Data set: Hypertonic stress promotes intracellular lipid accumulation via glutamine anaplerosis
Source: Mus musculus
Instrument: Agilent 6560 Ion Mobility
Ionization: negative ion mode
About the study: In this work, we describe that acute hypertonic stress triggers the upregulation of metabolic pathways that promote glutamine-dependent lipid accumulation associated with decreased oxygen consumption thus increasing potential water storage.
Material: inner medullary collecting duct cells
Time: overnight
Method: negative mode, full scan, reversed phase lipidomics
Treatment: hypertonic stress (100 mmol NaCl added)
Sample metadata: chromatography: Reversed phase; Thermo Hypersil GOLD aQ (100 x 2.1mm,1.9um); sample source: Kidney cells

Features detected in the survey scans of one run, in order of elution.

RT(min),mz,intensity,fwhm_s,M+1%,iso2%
1.18,339.0998,1.1e4,7,-,-
1.18,203.0349,8.9e3,4,-,-
1.20,165.0205,1.3e4,11,-,-
1.20,146.0458,9.9e3,13,-,-
1.21,187.0981,1.8e4,5,-,-
1.21,187.0419,9.9e3,8,-,-
1.21,227.0922,9.7e3,7,-,-
1.21,214.1447,9.6e3,6,-,-
1.23,171.0661,1.0e4,6,-,-
1.23,228.1603,8.1e3,7,-,-
1.25,235.1699,1.0e4,7,-,-
1.30,177.0551,8.4e3,17,-,-
1.30,455.0144,7.8e3,30,-,-
1.31,369.2275,2.0e4,11,22,-
1.31,239.1282,8.0e3,10,-,-
1.35,319.0026,8.2e3,35,-,-
1.36,373.0098,9.1e3,32,-,-
1.36,355.0145,8.9e3,33,-,-
1.36,357.0027,8.1e3,26,-,-
1.38,309.0004,1.0e4,32,-,-
1.40,315.1959,2.0e4,9,26,-
1.40,420.2495,1.2e4,8,33,-
1.40,144.9916,1.2e4,44,-,-
1.40,226.9963,1.1e4,36,-,-
1.40,271.2047,8.2e3,5,-,-
1.40,433.0129,8.1e3,25,-,-
1.40,301.0056,8.0e3,31,-,-
1.41,405.0146,8.5e3,32,-,-
1.43,259.0007,1.2e4,37,-,-
1.43,351.0068,9.0e3,32,-,-
1.43,297.0007,7.8e3,17,-,-
1.45,283.1108,2.1e4,6,-,-
1.45,209.1542,1.3e4,10,-,-
1.45,341.0051,9.2e3,38,-,-
1.45,241.0083,9.1e3,38,-,-
1.45,359.0015,8.8e3,32,-,-
1.45,193.0868,8.7e3,6,-,-
1.45,269.0021,8.4e3,36,-,-
1.45,331.0028,8.2e3,23,-,-
1.45,369.0017,7.8e3,22,-,-
1.46,315.1384,1.1e4,8,-,-
1.46,351.2173,1.0e4,12,-,-
1.46,176.9978,9.3e3,40,-,-
1.46,276.9956,8.1e3,33,-,-
1.46,437.0169,8.1e3,30,-,-
1.48,220.1465,8.8e3,7,-,-
1.48,383.0110,8.3e3,27,-,-
1.50,323.0105,9.9e3,33,-,-
1.53,195.1387,2.0e4,10,-,-
1.53,335.2215,8.9e3,19,-,-
1.55,239.1284,1.1e4,10,-,-
1.55,286.9986,8.5e3,19,-,-
1.61,162.9826,9.3e3,42,-,-
1.66,478.3014,9.7e3,22,-,-
1.76,279.1959,1.1e4,16,22,-
1.88,146.9655,1.3e4,145,-,-
1.96,174.9555,1.4e4,36,-,-
1.99,130.9657,1.4e4,45,-,-
2.09,180.9738,9.6e3,37,-,-
2.84,192.9903,1.1e4,70,-,-
2.92,241.0073,7.9e3,41,-,-
2.94,244.9956,7.7e3,8,-,-
2.96,279.1960,1.0e4,33,-,-
2.99,478.3016,9.6e3,25,32,-
3.01,204.9905,9.7e3,68,-,-
3.06,355.0126,1.3e4,64,-,-
3.06,242.9896,1.1e4,52,-,-
3.06,326.9999,9.1e3,51,-,-
3.06,245.0002,8.0e3,8,-,-
3.07,264.9949,8.9e3,8,-,-
3.07,389.0092,7.7e3,12,-,-
3.11,359.0013,1.2e4,57,-,-
3.12,301.0040,1.0e4,62,-,-
3.12,329.0061,8.1e3,24,-,-
3.16,387.0166,9.6e3,25,-,-
3.16,294.9999,8.4e3,37,-,-
3.16,230.9872,8.3e3,60,-,-
3.16,244.9978,8.1e3,4,-,-
3.19,302.9995,1.0e4,49,-,-
3.21,415.0162,1.1e4,19,-,-
3.21,459.0173,8.1e3,14,-,-
3.21,220.9848,7.7e3,61,-,-
3.22,262.9979,9.3e3,11,-,-
3.22,295.0025,8.4e3,31,-,-
3.24,383.0103,1.2e4,59,-,-
3.24,289.0064,1.1e4,61,-,-
3.25,455.0138,1.4e4,45,23,-
3.25,351.0061,1.3e4,60,-,-
3.27,280.9960,1.0e4,44,-,-
3.27,246.9998,9.0e3,54,-,-
3.29,308.9993,1.3e4,89,-,-
3.29,286.9979,1.1e4,60,-,-
3.29,317.0031,9.6e3,59,-,-
3.29,229.1440,9.3e3,22,-,-
3.29,393.0107,8.8e3,23,-,-
3.29,491.0188,8.1e3,22,-,-
3.30,254.9867,1.1e4,6,-,-
3.30,367.0052,1.1e4,39,-,-
3.30,387.0106,9.6e3,35,-,-
3.30,365.0097,8.4e3,47,-,-
3.30,255.0031,8.1e3,6,-,-
3.30,343.0040,7.8e3,47,-,-
3.32,415.0116,1.2e4,41,-,-
3.32,497.0193,1.2e4,44,-,-
3.32,331.0002,1.1e4,9,-,-
3.32,304.9978,9.4e3,24,-,-
3.34,276.9945,1.0e4,101,-,-
3.34,274.9969,9.1e3,60,-,-
3.34,329.0034,8.8e3,38,-,-
3.34,315.0043,8.4e3,17,-,-
3.35,433.0120,1.3e4,49,-,-
3.35,505.0155,1.2e4,41,-,-
3.35,337.0031,1.2e4,11,-,-
3.35,395.0087,1.0e4,50,-,-
3.35,296.9993,1.0e4,48,-,-
3.35,507.0226,7.7e3,7,-,-
3.37,363.0068,1.1e4,50,-,-
3.37,441.0079,1.1e4,41,-,-
3.37,445.0134,1.1e4,42,-,-
3.37,557.0245,1.0e4,44,-,-
3.37,375.0027,1.0e4,47,-,-
3.37,385.0091,1.0e4,54,-,-
3.37,479.0193,9.8e3,49,-,-
3.39,265.1476,2.0e4,17,18,-
3.39,401.0081,1.4e4,55,-,-
3.39,519.0210,1.2e4,40,-,-
3.39,321.0063,9.6e3,60,-,-
3.40,583.0262,1.1e4,38,-,-
3.40,324.9986,1.1e4,53,-,-
3.40,262.9933,9.0e3,16,-,-
3.40,283.0012,9.0e3,47,-,-
3.40,305.0200,7.9e3,25,-,-
3.42,483.0162,1.3e4,42,-,-
3.42,473.0117,1.2e4,43,-,-
3.42,371.0075,1.1e4,38,-,-
3.42,643.0314,1.0e4,38,-,-
3.42,647.0309,9.7e3,38,-,-
3.42,443.0142,9.4e3,49,-,-
3.42,409.0062,9.0e3,45,-,-
3.44,357.0016,1.3e4,47,-,-
3.44,569.0226,1.2e4,38,30,-
3.44,399.0094,1.1e4,52,-,-
3.44,533.0200,1.1e4,43,-,-
3.44,675.0346,1.1e4,37,-,-
3.44,531.0198,1.0e4,47,-,-
3.44,331.0031,1.0e4,51,-,-
3.44,264.9949,1.0e4,24,-,-
3.44,525.0214,9.8e3,46,-,-
3.44,349.0049,9.7e3,58,-,-
3.44,335.0031,9.6e3,55,-,-
3.44,333.0079,9.5e3,61,-,-
3.44,427.0122,9.2e3,49,-,-
3.45,319.0006,1.4e4,53,-,-
3.45,339.0054,1.3e4,55,-,-
3.45,565.0231,1.3e4,37,-,-
3.45,369.0035,1.2e4,58,-,-
3.45,431.0118,1.1e4,52,-,-
3.45,419.0123,1.0e4,50,-,-
3.45,587.0220,1.0e4,29,-,-
3.45,491.0138,1.0e4,25,-,-
3.45,655.0343,9.1e3,39,-,-
3.45,639.0322,8.7e3,45,-,-
3.45,763.0418,8.4e3,40,-,-
3.45,755.0422,8.0e3,42,-,-
3.47,601.0272,1.3e4,38,-,-
3.47,537.0192,1.2e4,42,-,-
3.47,243.1598,1.2e4,15,-,-
3.47,597.0251,1.2e4,44,-,-
3.47,407.0061,1.1e4,47,-,-
3.47,559.0238,1.1e4,45,-,-
3.47,563.0225,1.0e4,42,-,-
3.47,284.9991,1.0e4,47,-,-
3.47,543.0243,9.6e3,41,-,-
3.47,298.9998,9.6e3,56,-,-
3.47,593.0280,9.5e3,47,-,-
3.47,493.0188,9.4e3,44,-,-
3.47,635.0303,9.2e3,41,-,-
3.47,825.0470,7.8e3,47,-,-
3.49,551.0236,1.1e4,40,-,-
3.49,555.0204,1.1e4,39,-,-
3.49,361.0080,1.1e4,47,-,-
3.49,577.0251,1.0e4,42,32,-
3.49,425.0092,1.0e4,33,-,-
3.49,403.0103,9.8e3,53,-,-
3.49,609.0281,9.7e3,44,-,-
3.49,649.0298,9.0e3,37,-,-
3.49,721.0393,8.7e3,43,-,-
3.49,313.0035,8.5e3,54,-,-
3.49,603.0295,8.2e3,26,-,-
3.50,515.0192,1.3e4,39,-,-
3.50,547.0227,1.2e4,45,-,-
3.50,471.0131,1.1e4,39,-,-
3.50,629.0284,1.1e4,44,-,-
3.50,683.0346,1.1e4,36,-,-
3.50,585.0235,1.0e4,36,-,-
3.50,503.0179,9.8e3,45,-,-
3.50,393.0072,9.8e3,26,-,-
3.50,447.0167,9.6e3,58,-,-
3.50,381.0079,9.6e3,47,-,-
3.50,377.0058,9.3e3,49,-,-
3.50,701.0354,9.1e3,36,-,-
3.50,653.0318,9.0e3,43,-,-
3.50,729.0379,8.6e3,41,-,-
3.50,773.0413,8.6e3,40,-,-
3.52,451.0119,1.2e4,29,-,-
3.52,661.0314,1.2e4,35,-,-
3.52,467.0144,1.2e4,45,-,-
3.52,499.0169,1.1e4,46,-,-
3.52,389.0066,1.1e4,42,-,-
3.52,411.0095,1.1e4,42,-,-
3.52,527.0211,1.1e4,47,-,-
3.52,665.0336,1.1e4,36,32,-
3.52,615.0281,1.1e4,41,-,-
3.52,549.0197,1.1e4,42,-,-
3.52,413.0098,1.1e4,52,-,-
3.52,397.0107,1.0e4,49,-,-
3.52,561.0254,1.0e4,44,-,-
3.52,553.0208,1.0e4,36,-,-
3.52,711.0356,1.0e4,36,-,-
3.52,679.0325,1.0e4,41,-,-
3.52,461.0159,9.6e3,48,-,-
3.52,749.0414,8.6e3,42,-,-
3.52,781.0436,8.2e3,42,-,-
3.54,465.0160,1.3e4,45,-,-
3.54,353.0057,1.2e4,50,-,-
3.54,435.0112,1.2e4,46,-,-
3.54,627.0290,1.1e4,36,-,-
3.54,509.0202,1.1e4,44,-,-
3.54,501.0192,1.1e4,46,-,-
3.54,421.0105,1.1e4,45,-,-
3.54,625.0312,1.0e4,42,-,-
3.54,492.3172,1.0e4,15,-,-
3.54,485.0154,1.0e4,43,-,-
3.54,567.0219,1.0e4,40,-,-
3.54,429.0135,1.0e4,47,-,-
3.54,659.0328,9.3e3,45,-,-
3.54,703.0378,9.2e3,45,42,-
3.54,669.0322,9.1e3,40,-,-
3.54,727.0359,9.1e3,38,-,-
3.54,695.0349,9.0e3,38,-,-
3.54,741.0394,8.9e3,37,40,-
3.54,735.0408,8.5e3,38,-,-
3.54,817.0469,8.2e3,37,-,-
3.54,805.0447,7.8e3,43,48,-
3.54,793.0436,7.8e3,40,45,94
3.55,469.0180,1.2e4,49,-,-
3.55,511.0207,1.2e4,46,-,-
3.55,453.0128,1.1e4,45,-,-
3.55,619.0276,1.1e4,40,-,-
3.55,439.0100,1.1e4,43,-,-
3.55,489.0153,1.1e4,41,-,-
3.55,269.0005,1.1e4,63,-,-
3.55,495.0177,1.0e4,48,-,-
3.55,641.0308,1.0e4,43,-,-
3.55,651.0305,1.0e4,36,-,-
3.55,575.0276,9.8e3,43,-,-
3.55,707.0363,9.6e3,44,41,-
3.55,517.0179,9.6e3,43,-,-
3.55,571.0252,9.5e3,38,-,-
3.55,739.0401,9.4e3,35,-,-
3.55,697.0344,9.3e3,41,-,-
3.55,797.0450,9.3e3,42,-,-
3.55,573.0247,8.9e3,47,-,-
3.55,771.0436,8.6e3,36,-,-
3.55,337.0048,8.6e3,8,-,-
3.55,681.0348,8.5e3,29,-,-
3.55,273.0090,8.2e3,23,-,-
3.57,633.0300,1.1e4,38,-,-
3.57,595.0254,1.1e4,40,-,-
3.57,481.0152,1.0e4,44,-,-
3.57,637.0289,1.0e4,33,-,-
3.57,513.0191,9.8e3,49,-,-
3.57,457.0121,9.6e3,50,-,-
3.57,459.0132,9.5e3,36,-,-
3.57,475.0165,9.4e3,46,-,-
3.57,747.0398,8.7e3,39,45,-
3.57,681.0299,8.6e3,22,-,-
3.59,411.0058,1.1e4,9,-,-
3.59,613.0258,1.1e4,42,-,-
3.59,507.0168,1.1e4,36,-,-
3.59,591.0279,1.0e4,38,-,-
3.59,657.0337,9.8e3,46,-,-
3.59,631.0265,9.3e3,38,-,-
3.59,759.0394,8.5e3,40,-,-
3.59,242.9873,8.4e3,7,-,-
3.59,819.0460,8.2e3,40,-,-
3.59,777.0422,8.1e3,37,-,-
3.59,801.0455,7.7e3,49,-,-
3.60,257.1750,1.2e4,17,-,-
3.60,463.0140,1.1e4,50,-,-
3.60,535.0194,9.8e3,42,-,-
3.60,723.0385,9.7e3,37,-,-
3.60,521.0185,9.5e3,40,-,-
3.60,719.0389,8.9e3,44,-,-
3.60,751.0402,8.1e3,43,-,-
3.62,645.0291,1.0e4,37,-,-
3.62,617.0266,1.0e4,37,-,-
3.62,733.0382,9.8e3,39,-,-
3.62,539.0218,9.3e3,41,-,-
3.62,717.0385,9.1e3,42,-,-
3.62,293.1757,9.0e3,22,-,-
3.62,709.0357,9.0e3,39,-,-
3.62,765.0423,8.7e3,41,-,-
3.62,785.0434,8.6e3,38,-,-
3.62,264.9913,8.2e3,14,-,-
3.64,523.0163,1.0e4,40,-,-
3.64,623.0299,9.6e3,37,-,-
3.64,731.0386,9.0e3,34,-,-
3.64,699.0353,8.7e3,39,-,-
3.64,775.0410,8.4e3,33,-,-
3.65,725.0372,1.0e4,39,-,-
3.67,607.0295,8.8e3,51,-,-
3.67,787.0434,8.0e3,43,-,-
3.67,851.0498,7.7e3,45,-,-
3.70,522.3278,2.1e4,13,-,-
3.70,379.0068,1.0e4,54,-,-
3.70,667.0329,8.9e3,41,-,-
3.70,713.0357,8.4e3,31,-,-
3.70,347.0041,8.2e3,51,-,-
3.70,343.2280,7.6e3,22,-,-
3.72,254.9878,7.6e3,10,-,-
3.74,295.2274,1.8e4,15,-,-
3.74,113.0605,1.1e4,51,-,-
3.74,242.9904,7.9e3,7,-,-
3.74,371.0052,7.9e3,14,-,-
3.75,504.3175,2.1e4,14,34,-
3.75,586.3148,1.1e4,17,-,-
3.75,194.0818,9.6e3,6,-,-
3.77,622.3797,1.5e4,12,35,-
3.80,271.1910,1.4e4,12,-,-
3.80,532.3414,9.9e3,23,43,-
3.85,273.0144,9.4e3,22,-,-
3.89,959.5962,1.2e4,11,56,-
3.89,499.3037,9.7e3,17,-,-
3.89,592.3700,7.8e3,19,-,-
3.92,241.0082,1.1e4,77,-,-
3.93,556.3289,1.1e4,14,43,-
3.93,1382.9973,9.6e3,12,84,44
3.95,173.0450,1.9e4,17,-,-
3.95,161.0453,1.8e4,14,-,-
3.95,159.0659,1.0e4,18,-,-
3.95,231.0869,9.9e3,19,-,-
3.97,145.0503,2.1e4,16,-,-
3.97,973.6330,2.1e4,10,53,21
3.97,245.1025,8.6e3,18,-,-
3.98,481.2571,1.5e4,16,-,-
3.98,176.9979,1.3e4,35,-,-
3.98,162.9828,1.0e4,34,-,-
3.98,606.3851,9.7e3,16,49,-
3.98,620.4001,8.9e3,15,-,-
3.98,618.3847,8.5e3,14,-,-
4.02,174.9557,1.4e4,20,-,-
4.02,452.2764,1.2e4,15,-,-
4.02,929.6483,8.7e3,20,54,-
4.03,528.2738,1.6e4,16,-,-
4.03,562.3153,1.1e4,21,43,-
4.05,285.2066,1.8e4,12,-,-
4.05,321.2429,1.4e4,18,-,-
4.07,911.5963,1.2e4,14,52,-
4.07,265.1475,1.2e4,9,-,-
4.08,985.6116,1.9e4,17,56,27
4.10,297.1531,1.2e4,12,-,-
4.12,786.5186,2.0e4,12,50,26
4.12,1049.6632,8.3e3,13,56,-
4.13,297.2430,1.7e4,24,24,-
4.15,552.3089,7.9e3,14,-,-
4.15,578.3531,7.7e3,10,-,-
4.18,295.2274,2.0e4,15,-,-
4.22,389.2555,2.2e4,11,23,-
4.25,135.0309,2.0e4,20,-,-
4.25,592.2652,8.8e3,16,-,-
4.25,993.5927,8.0e3,15,65,-
4.27,616.3289,1.1e4,13,50,-
4.27,1025.5626,1.1e4,12,59,-
4.30,595.2886,2.4e4,19,34,-
4.32,299.2221,1.2e4,13,-,-
4.32,459.2290,7.7e3,17,-,-
4.33,528.3043,2.3e4,32,32,-
4.37,347.2587,1.3e4,12,-,-
4.37,962.6147,9.2e3,23,-,-
4.37,383.0123,8.9e3,32,-,-
4.38,284.2233,8.2e3,8,-,-
4.40,520.3485,2.5e4,13,30,-
4.40,568.2653,1.8e4,17,34,-
4.42,1001.5620,2.3e4,10,63,22
4.42,504.3090,1.1e4,26,-,-
4.42,415.2704,9.4e3,14,-,-
4.43,961.6119,1.6e4,23,-,-
4.43,276.9926,7.9e3,6,-,-
4.45,466.2936,7.7e3,11,-,-
4.47,409.2369,1.1e4,11,-,-
4.47,254.9873,7.8e3,33,-,-
4.53,435.0107,7.7e3,8,-,-
4.55,571.2882,2.2e4,12,29,-
4.55,264.9912,7.6e3,45,-,-
4.58,488.2782,1.4e4,14,-,-
4.60,269.2120,8.3e3,26,-,-
4.62,488.3217,1.6e4,10,32,-
4.62,367.0085,8.0e3,73,-,-
4.63,534.3277,1.1e4,11,-,-
